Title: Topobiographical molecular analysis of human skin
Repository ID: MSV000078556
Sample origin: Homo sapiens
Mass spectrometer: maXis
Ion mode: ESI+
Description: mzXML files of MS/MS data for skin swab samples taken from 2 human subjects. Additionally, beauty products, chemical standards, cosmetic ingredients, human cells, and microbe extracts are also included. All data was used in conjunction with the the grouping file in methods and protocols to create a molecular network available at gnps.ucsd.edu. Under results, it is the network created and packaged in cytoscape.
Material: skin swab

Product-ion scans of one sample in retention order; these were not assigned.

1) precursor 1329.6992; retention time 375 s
167.0895	33
212.1455	35
235.1436	47
587.3246	37
969.4469	33
1029.4637	45
1149.5045	64
1209.5309	59
1210.5212	47
1211.5675	40
1269.5446	100
1270.5607	48
1271.5588	48
1325.6281	42

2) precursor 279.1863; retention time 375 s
93.0334	12
109.0977	10
113.0603	5
121.0270	12
123.1116	6
137.0919	6
149.0221	100
149.1322	7
150.0241	9
167.0279	8
223.0962	6
229.1296	6
245.2264	12
275.1446	11

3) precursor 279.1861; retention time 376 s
97.1027	7
107.0863	7
115.1118	7
119.0228	7
121.0266	18
149.0233	100
150.0265	10
151.1064	7
179.1800	7
197.1347	6
239.1307	6
257.1408	11
275.1548	13
277.2139	11

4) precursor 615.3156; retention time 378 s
119.0530	5
123.1136	5
191.1066	5
221.1423	5
227.1990	12
301.1353	7
319.2227	10
337.1041	100
338.1086	39
339.1100	8
569.3893	6
578.3947	5
597.4182	5
613.4297	5

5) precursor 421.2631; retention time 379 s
133.0832	5
135.1163	7
142.1152	10
189.1108	5
204.9633	5
215.1611	5
239.1476	12
291.1836	6
320.2841	6
323.0917	6
341.2654	100
342.2674	31
344.0868	5
419.1799	6

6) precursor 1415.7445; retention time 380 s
365.1383	44
443.2103	48
1055.4736	53
1175.5319	36
1176.5172	40
1177.5374	49
1235.5376	76
1237.5549	56
1295.3062	37
1295.5594	83
1355.5941	100
1356.5723	78
1357.5748	78
1412.6481	57

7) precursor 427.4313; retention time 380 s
324.3247	100
325.3282	16
326.3307	3

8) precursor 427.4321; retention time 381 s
113.9669	4
119.0878	5
130.9655	4
134.0875	4
215.1758	4
246.1909	5
251.1417	4
294.8629	5
321.2182	5
324.3250	100
325.3293	14
325.3689	5
348.1151	5
391.2685	5

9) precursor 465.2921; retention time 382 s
98.9746	10
127.0765	10
166.0834	10
221.0841	9
316.1743	9
347.1883	9
360.1782	11
385.2896	100
386.2942	19
427.1002	10
442.1554	11
456.2485	10
463.3002	15
463.7668	9

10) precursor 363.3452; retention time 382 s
105.0335	63
133.0879	18
137.0508	18
163.0755	73
164.0791	100
165.0779	17
195.1254	20
203.0691	18
267.2249	17
281.7076	18
319.2328	23
322.2311	17

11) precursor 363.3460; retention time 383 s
105.0354	47
163.0751	100
164.0799	75
166.0782	19
187.1391	21
195.1226	15
229.0902	21
243.1017	42
251.1605	26
320.2353	19
345.2274	19
361.2338	21

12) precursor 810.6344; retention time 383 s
105.0263	36
113.0602	38
119.0812	32
121.0661	35
165.0881	31
191.1396	53
219.2077	35
247.2093	31
499.2362	33
511.2809	36
519.2877	32
537.7910	36
600.7339	42
793.5308	100

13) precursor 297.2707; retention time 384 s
141.1271	28
151.1470	8
169.1579	43
177.1575	8
181.1609	8
183.1381	100
184.1403	10
219.2116	7
233.2224	8
243.2099	8
251.2360	42
252.2419	11
261.2189	11
280.2389	10

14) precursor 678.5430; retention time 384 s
107.0492	9
133.0875	11
142.9413	6
150.0620	9
169.1208	7
221.1491	6
269.2450	10
337.1049	64
338.1046	6
365.1361	100
366.1420	33
661.4477	8
662.4520	13
667.3080	6

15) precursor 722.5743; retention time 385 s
91.0495	24
102.0644	23
131.9663	24
199.1185	24
309.1954	24
334.2136	27
335.2520	34
338.0941	27
365.1342	26
379.1510	100
648.3787	26
705.4782	57
706.4819	48
719.4731	31

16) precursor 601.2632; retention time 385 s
105.0366	23
149.0577	17
159.0238	17
166.0886	17
177.1152	16
210.1135	17
212.1272	17
221.1385	19
261.1123	19
298.7474	17
339.1148	17
365.1360	100
401.1606	20
594.4304	19

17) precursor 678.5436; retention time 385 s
133.0832	8
177.1104	4
221.1357	5
230.1074	4
291.2294	5
302.7992	4
337.1034	38
338.1079	9
349.1789	5
365.1353	100
366.1389	23
367.1499	6
661.4559	12
662.6528	4

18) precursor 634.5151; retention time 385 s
107.0698	21
123.0805	18
130.0909	18
135.0817	20
187.0630	18
219.1137	21
221.1389	18
280.6874	18
337.1016	57
338.1074	23
365.1841	20
393.6888	18
617.4245	100
618.4343	55

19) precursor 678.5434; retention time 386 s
133.0852	5
273.8179	4
291.2364	6
306.7147	4
337.1045	78
338.1084	10
339.1129	4
363.2589	5
365.1353	100
366.1384	13
367.1441	5
475.5780	4
661.4517	21
662.4509	8

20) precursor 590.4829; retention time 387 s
133.0840	31
137.0624	14
177.1075	24
189.0916	14
193.1214	14
221.1337	15
233.1904	14
255.1603	14
265.1611	19
273.2290	17
314.7369	15
447.2552	15
573.4006	100
574.4086	44

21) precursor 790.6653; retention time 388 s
131.0815	46
133.0826	46
168.9863	42
231.1140	44
272.0044	39
391.1245	40
458.2892	44
511.3393	42
554.7574	39
669.8066	42
710.0850	40
757.6347	40
787.5853	49
788.5784	100

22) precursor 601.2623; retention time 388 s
102.0638	27
133.0835	50
177.1106	39
199.1225	29
261.1112	39
265.1569	25
365.1361	100
366.1395	28
505.2873	25
589.8907	38
593.9103	37
594.4088	25
596.8868	27
597.8907	31

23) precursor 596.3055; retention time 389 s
105.0336	38
106.0374	8
132.9731	8
133.0858	12
149.0603	39
153.1637	7
163.0756	100
164.0746	17
193.0869	27
320.7584	9
333.1851	10
341.1031	30
369.1414	9
399.1539	13

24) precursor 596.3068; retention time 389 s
105.0337	53
117.0890	6
133.0875	8
149.0593	49
150.0616	6
163.0749	100
164.0787	8
193.0847	31
194.0925	10
221.1171	29
341.1026	37
399.1416	14
400.1402	6
580.2104	6

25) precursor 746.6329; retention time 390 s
103.0773	97
124.0797	77
144.0799	80
155.0695	77
205.1257	74
365.1293	100
379.2387	77
397.4615	80
522.2281	77
527.8228	83
575.3880	89
729.5337	80
730.5457	83
744.5394	97

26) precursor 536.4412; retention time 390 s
111.0816	18
276.1588	17
298.1635	17
309.1919	21
437.7737	32
439.2518	17
497.2437	23
527.8755	100
528.3781	70
529.2399	17
530.3514	26
533.3789	23
534.3345	44
534.8405	17

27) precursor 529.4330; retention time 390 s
131.0711	33
183.0760	35
265.1768	37
275.2772	35
295.2079	33
451.3657	51
520.8685	95
521.3715	63
522.8781	35
523.3362	45
526.4335	100
527.3143	42
527.4337	42
527.8780	92

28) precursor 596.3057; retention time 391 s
105.0324	16
106.0361	8
149.0593	79
163.0748	100
164.0794	18
193.0870	47
194.0896	8
221.1172	22
341.0988	32
342.1058	10
343.0973	7
369.1322	19
370.1358	14
399.1441	8

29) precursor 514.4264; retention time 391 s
133.0854	36
221.1404	18
254.1473	33
371.3311	20
375.1956	23
414.7654	25
417.2391	25
505.8630	100
506.3679	59
508.3370	41
508.8353	27
509.3464	31
512.3222	34
512.8266	29

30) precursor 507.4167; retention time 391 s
133.0845	51
177.1100	40
327.2007	34
331.2015	29
415.7562	41
417.2377	45
424.3561	34
429.3176	30
430.3208	29
472.8069	33
498.8523	100
499.3548	47
505.3161	34
505.8629	54

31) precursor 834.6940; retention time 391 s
95.0522	59
117.0849	49
159.1116	47
167.0921	53
171.1178	57
177.1100	51
221.1492	51
293.2129	53
479.7628	51
597.3181	63
685.3547	55
711.2888	49
817.5768	75
832.6118	100

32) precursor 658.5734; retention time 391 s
107.0843	41
124.0790	23
133.0852	36
177.1100	54
208.1353	25
221.1396	50
241.2123	34
315.2896	37
333.2129	25
349.8908	32
534.8260	25
641.4885	100
642.4882	33
656.4913	56

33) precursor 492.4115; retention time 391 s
133.0861	28
283.1571	15
392.7515	24
475.8404	15
483.8467	100
484.3499	38
484.8630	14
485.3562	14
486.3250	45
486.8293	23
487.3238	17
490.3076	35
490.8065	18
490.8471	21

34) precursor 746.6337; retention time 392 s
183.0949	45
190.1173	45
219.1306	100
265.1554	43
301.1718	52
316.2239	40
327.2007	62
584.3511	43
637.3734	43
687.4330	42
719.6225	43
729.5331	73
730.5309	80
744.5407	48

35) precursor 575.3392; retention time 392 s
105.0312	71
142.9374	52
149.0606	79
163.0747	100
193.0839	43
221.1159	52
261.1088	53
265.1500	36
337.1040	83
365.1382	38
491.3401	66
494.3024	54
495.3214	50
573.3997	62

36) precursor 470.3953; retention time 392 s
117.0892	11
266.1599	13
362.2302	11
373.2135	17
451.3586	13
453.3329	17
453.8260	15
461.8374	100
462.3358	33
462.8510	23
464.3149	44
464.8112	34
468.3038	16
468.3904	15

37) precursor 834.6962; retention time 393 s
91.0590	21
95.0095	20
133.0673	20
133.0863	31
141.0696	30
142.0845	28
175.0967	21
190.1157	21
259.1802	22
271.2660	30
366.2298	20
560.3542	24
817.5834	100
831.4733	27

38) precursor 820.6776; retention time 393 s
133.0846	61
161.9937	33
168.1036	37
251.1197	35
257.2424	41
265.1650	51
337.1058	44
337.2026	34
501.8834	34
593.6208	37
635.3766	49
803.5717	100
805.5825	40
817.5821	77

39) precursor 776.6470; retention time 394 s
133.0842	57
175.0940	26
177.1123	43
183.2098	39
221.1378	26
301.2703	26
309.1918	34
397.2401	35
489.2289	24
608.6351	23
759.5453	100
760.5486	59
763.5078	23
773.5619	59

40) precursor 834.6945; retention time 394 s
102.0664	82
129.0904	71
133.0829	95
195.1186	63
284.0887	79
287.1685	74
473.2348	68
492.2946	76
530.9839	66
540.2516	63
579.4491	63
591.3556	97
817.5967	100
832.5112	71

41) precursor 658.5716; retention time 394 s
133.0841	52
151.1503	48
221.1357	89
221.1669	52
315.2848	75
334.8480	52
365.1410	62
459.2735	84
562.3951	71
597.4587	46
635.8331	50
641.4801	96
642.4886	100
643.5005	48

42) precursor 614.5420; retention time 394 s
133.0842	53
155.0992	13
177.1109	40
199.1413	14
207.0552	15
221.1382	18
227.2342	16
287.1466	13
309.1828	13
337.1028	17
415.2506	30
597.4525	100
598.4500	57
612.4599	13

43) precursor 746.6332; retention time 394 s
171.1177	18
177.1109	22
199.0992	19
221.1364	34
235.7864	17
347.1179	16
354.2706	18
434.5347	18
501.5670	18
547.3401	20
598.8398	16
717.8152	21
729.5407	100
730.5427	40

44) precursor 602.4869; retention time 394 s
124.0787	10
131.0701	11
133.0856	14
177.1130	11
261.1122	12
365.1345	100
366.1413	19
505.2936	11
528.2750	11
593.9207	19
594.4152	16
596.3961	16
599.3494	11
600.3474	10

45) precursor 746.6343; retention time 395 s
117.0922	22
133.0861	37
177.1114	23
219.1253	19
221.1392	16
227.2363	21
233.1710	16
271.2577	16
315.2863	19
459.2857	17
547.3342	24
729.5369	100
730.5402	43
731.5330	26

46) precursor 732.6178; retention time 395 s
133.0847	53
177.1124	36
221.1332	42
257.2473	22
271.2578	26
309.1880	22
339.2171	20
353.2136	25
547.3431	28
715.5205	59
716.5128	45
717.5274	24
729.5359	100
730.5507	25

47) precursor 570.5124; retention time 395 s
133.0867	29
177.1110	32
188.0977	11
221.1386	35
243.1585	26
315.2802	15
326.1295	11
337.1071	20
371.2270	23
471.2513	11
538.8378	18
553.4292	100
554.4338	39
560.3560	11

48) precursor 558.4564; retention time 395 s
133.0860	54
163.0724	33
177.1181	33
241.0762	27
296.2095	40
333.1917	34
377.2199	62
450.7691	34
549.8895	100
550.3928	56
550.8873	42
552.3642	76
555.4290	28
556.4430	45

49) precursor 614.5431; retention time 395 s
133.0842	45
221.1290	21
233.0670	25
265.1678	24
295.7032	17
301.8482	16
315.2816	24
337.1062	38
415.2608	16
420.8665	16
544.1868	16
597.4559	100
598.4619	24
611.8934	17

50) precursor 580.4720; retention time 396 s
133.0828	45
177.1081	54
243.1150	51
339.1146	41
361.1219	45
365.1425	45
571.9016	100
572.3988	61
572.9007	59
574.3739	58
574.8907	43
577.3356	50
577.4210	55
578.4202	55

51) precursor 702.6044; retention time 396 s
105.0330	18
133.0847	24
177.1131	59
265.1654	17
309.1930	14
338.1124	14
365.1365	68
503.3008	38
605.4297	39
606.4263	18
685.5126	100
686.5096	47
687.5162	15
700.5043	14

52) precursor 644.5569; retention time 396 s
133.0847	42
155.0958	21
177.1116	35
221.1383	35
257.2460	26
365.1344	16
459.2766	19
460.2808	20
561.3928	34
627.4693	100
628.4702	58
629.4664	13
641.4866	18
642.4855	26

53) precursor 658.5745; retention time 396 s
133.0846	20
177.1115	33
221.1397	12
265.1624	16
283.2671	13
315.2913	31
371.2220	16
415.2637	13
459.2827	39
561.3957	36
562.3989	22
641.4858	100
642.4836	70
656.3826	13

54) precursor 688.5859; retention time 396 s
133.0866	89
177.1120	45
221.1391	35
227.2343	32
257.2510	40
309.1857	42
353.2154	31
591.3593	41
605.4235	43
671.4952	100
672.4939	61
685.5079	90
686.3805	37
686.5125	37

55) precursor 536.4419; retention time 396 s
124.0842	12
133.0853	32
177.1122	13
265.1715	14
337.1069	13
436.7788	17
494.8131	13
527.8768	100
528.3755	67
528.8790	26
529.8715	17
530.3566	41
530.8571	17
531.3595	29

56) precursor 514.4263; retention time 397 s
133.0869	12
177.1133	14
406.2492	10
414.7590	34
415.2611	9
415.7655	10
417.2332	21
505.8611	100
506.3614	47
506.8664	33
507.8701	10
508.3392	34
508.8500	11
509.3385	9

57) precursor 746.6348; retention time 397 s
177.1133	65
221.1382	77
265.1699	25
266.1632	25
283.2636	38
309.1826	38
341.7563	24
447.3651	33
645.1880	24
649.4432	59
650.4579	45
729.5351	100
730.5369	87
731.5165	26

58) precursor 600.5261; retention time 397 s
133.0849	20
177.1143	21
221.1371	16
261.1124	12
301.2722	23
309.1956	11
365.1352	30
415.2552	22
416.2531	13
583.4407	100
584.4442	29
585.4584	17
597.4526	17
598.4528	11

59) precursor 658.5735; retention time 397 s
117.0898	21
133.0858	21
177.1118	21
183.2089	15
221.1358	19
227.2386	13
265.1676	17
271.2654	15
315.2895	12
459.2878	12
561.3898	14
562.4255	11
641.4824	100
642.4900	41

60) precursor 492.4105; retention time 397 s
133.0859	15
221.1358	9
271.2662	9
384.2327	10
392.7475	26
393.2475	8
395.2237	8
483.8509	100
484.3506	57
484.8506	17
485.3546	9
486.3286	41
486.8269	19
487.3316	8

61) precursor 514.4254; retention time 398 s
133.0862	23
177.1120	20
183.2127	16
342.7665	15
377.2166	16
414.7668	16
417.2343	25
495.3889	31
505.8635	100
506.3664	42
506.8608	13
508.3410	62
508.8428	33
512.4146	69

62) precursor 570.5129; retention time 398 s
113.1322	6
133.0886	15
134.0911	7
177.1117	21
221.1373	9
265.1649	13
271.2637	7
315.2882	19
337.1097	6
371.2278	32
372.2270	8
553.4309	100
554.4355	43
555.4418	13

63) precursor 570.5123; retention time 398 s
127.1483	6
133.0865	15
177.1118	21
178.1113	4
221.1389	12
265.1660	7
315.2885	6
327.2025	5
371.2271	41
372.2323	6
538.3412	5
553.4303	100
554.4343	27
555.4364	11

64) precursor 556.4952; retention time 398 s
100.9926	10
133.0859	27
177.1118	33
183.2118	10
257.2498	25
301.2699	21
327.2025	19
331.7229	10
353.2126	10
371.2285	35
450.2701	12
451.3541	10
539.4132	100
540.4205	37

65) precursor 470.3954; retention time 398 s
133.0858	15
177.1107	11
221.1374	12
362.2212	13
370.7366	39
373.2147	14
451.3619	27
452.3644	14
461.8371	100
462.3363	77
462.8387	16
464.3147	60
464.8157	22
468.3883	47

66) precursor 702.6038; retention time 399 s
133.0844	53
141.1617	20
163.0745	21
265.1653	22
271.2598	20
283.2632	19
327.1960	18
337.0999	20
365.1363	48
503.3048	57
605.4258	26
685.5065	100
686.5151	72
687.5124	31

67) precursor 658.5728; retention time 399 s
133.0845	23
146.0918	10
177.1107	33
221.1328	25
223.1497	14
265.1652	15
309.1902	18
331.1908	11
408.2607	11
441.2646	12
459.2787	21
460.2901	14
641.4844	100
642.4883	45

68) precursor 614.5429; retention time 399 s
111.1236	10
133.0842	35
173.1521	13
177.1117	23
183.2099	13
221.1398	20
265.1661	23
271.2637	10
337.0990	14
415.2534	20
597.4572	100
598.4573	40
599.4584	17
600.4849	11

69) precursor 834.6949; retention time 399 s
117.0911	15
133.0858	47
177.1112	18
221.1391	18
254.1315	15
265.1653	13
266.1689	14
271.2632	12
277.1676	12
315.2920	23
737.5072	29
738.4977	20
817.5858	100
818.5955	26

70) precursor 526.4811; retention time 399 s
119.0857	5
133.0873	25
177.1115	11
183.2125	8
271.2610	6
284.1795	7
315.2906	11
316.2948	8
327.2007	52
328.2080	6
494.3265	8
509.4038	100
510.4065	32
511.4068	9

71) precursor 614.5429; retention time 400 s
133.0843	14
177.1109	21
183.2088	8
221.1340	9
265.1633	11
271.2603	7
283.1798	7
315.2888	7
415.2515	19
416.2587	6
597.4552	100
598.4579	25
599.4673	6
605.3927	5

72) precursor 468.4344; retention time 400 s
113.1343	15
133.0863	39
134.0876	13
177.1112	23
221.1413	14
257.2464	25
265.1654	26
283.1724	38
301.2696	15
362.2184	22
362.7243	11
451.3610	100
452.3664	29
453.3636	13

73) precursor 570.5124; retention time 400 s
133.0847	17
177.1118	22
199.1272	7
221.1349	10
265.1661	12
309.1931	9
315.2910	11
371.2267	44
372.2281	13
465.3701	7
553.4296	100
554.4342	34
555.4344	12
564.3860	7

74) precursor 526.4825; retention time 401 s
133.0857	33
177.1119	16
221.1366	12
227.2366	7
265.1644	9
271.2615	11
283.1801	7
309.1897	7
316.2922	7
327.2002	32
328.2044	13
509.4044	100
510.4080	27
511.4145	7

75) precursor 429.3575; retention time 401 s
100.9906	28
102.0665	54
133.0853	100
135.1003	28
144.0800	31
151.0990	31
152.0145	33
155.1009	66
166.0915	57
177.1105	61
266.1665	28
319.1974	50
329.1852	72
397.2278	36

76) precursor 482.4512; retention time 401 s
133.0856	20
152.0635	6
177.1125	12
221.1425	12
271.2644	27
283.1762	54
284.1746	12
426.2274	7
450.2797	7
450.7922	10
464.7181	7
465.3766	100
466.3791	34
467.3747	16

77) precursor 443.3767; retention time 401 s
124.0111	100
166.0886	73
188.1038	79
221.1374	88
255.1626	76
261.1462	70
281.0140	76
296.6788	82
329.1927	73
353.2200	67
362.7792	70
402.7632	73
417.2485	91
441.3714	73

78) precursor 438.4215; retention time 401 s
133.0868	25
134.0876	11
149.0602	9
177.1107	40
221.1364	48
232.1340	9
239.1457	55
240.1508	12
265.1618	9
271.2638	12
377.2550	15
406.2484	10
421.3517	100
422.3580	28

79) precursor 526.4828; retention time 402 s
133.0852	33
177.1120	10
183.2090	6
221.1378	12
265.1669	8
271.2615	7
283.1770	5
315.2882	5
327.2010	49
328.2066	9
465.3730	5
509.4029	100
510.4085	32
511.4119	8

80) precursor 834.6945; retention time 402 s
133.0841	38
177.1099	40
207.1211	26
221.1413	36
265.1650	26
358.4220	26
487.2476	26
639.1265	25
644.2792	25
817.5909	100
818.5859	72
819.5851	27
831.4417	36
832.4427	34

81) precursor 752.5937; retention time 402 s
124.0819	43
133.0856	38
149.0626	36
177.1126	51
179.0894	36
221.1551	41
274.1765	38
305.1982	42
375.1993	38
510.5980	42
607.2822	42
748.5651	100
749.5642	75
750.5873	65

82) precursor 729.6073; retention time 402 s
133.0861	76
177.1121	100
183.2110	33
221.1362	39
265.1638	47
267.1795	37
271.2644	34
307.1709	33
309.1915	45
315.2919	72
337.0984	35
353.2184	48
547.3320	50
685.4926	40

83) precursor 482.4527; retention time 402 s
127.1500	10
133.0863	34
134.0882	8
175.1274	8
177.1123	16
183.2087	12
195.1198	9
239.1509	7
265.1648	7
283.1748	76
284.1760	16
315.2850	8
465.3772	100
466.3798	24

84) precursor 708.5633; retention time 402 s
133.0849	9
254.1599	7
255.2261	8
337.1004	8
365.1351	100
366.1397	31
367.1421	10
373.2185	6
411.0131	8
433.2550	7
529.9171	7
687.5104	9
704.5433	8
705.5482	21

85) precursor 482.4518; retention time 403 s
133.0854	26
177.1112	11
183.2118	10
199.1228	5
265.1603	5
271.2615	9
283.1763	59
284.1757	15
285.1771	6
315.2866	6
421.3529	6
465.3773	100
466.3802	25
467.3827	6

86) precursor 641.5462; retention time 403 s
133.0840	22
175.0967	10
177.1123	18
221.1369	20
266.1729	9
271.2592	8
315.2871	11
325.1967	100
326.2033	23
337.1030	100
338.1080	33
341.1824	8
459.2811	24
461.2825	8

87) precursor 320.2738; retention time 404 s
89.0238	5
140.8500	6
145.0854	100
146.0896	14
147.0931	8
163.0278	6
172.1440	6
173.0784	8
201.1481	53
202.1503	16
226.0877	6
296.1960	7
318.2070	31
318.7074	16

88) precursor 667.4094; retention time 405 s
207.1439	5
221.1373	8
251.8101	5
293.1957	5
325.2000	59
326.1993	15
365.1353	66
366.1391	30
367.2108	6
663.4614	44
664.3839	6
664.4690	100
665.3956	7
665.4728	46

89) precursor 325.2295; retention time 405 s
159.0338	50
179.1400	43
187.1664	48
202.8595	41
266.9098	41
268.1652	52
269.1371	100
270.1420	43
274.1799	74
287.2815	48
297.0042	41
307.2093	50
323.2715	37

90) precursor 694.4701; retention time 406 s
133.0856	29
146.0677	21
147.0450	27
221.0836	27
235.1030	33
239.0950	27
279.1292	18
283.2650	17
355.2795	30
381.1050	18
415.2445	16
497.2780	100
498.2800	20
499.2820	16

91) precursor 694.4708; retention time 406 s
103.0203	17
133.0863	12
147.0455	40
177.1074	12
191.0742	14
221.0812	14
235.0977	14
239.0958	12
283.2584	10
323.1502	11
355.2790	12
497.2775	100
498.2779	26
499.2740	11
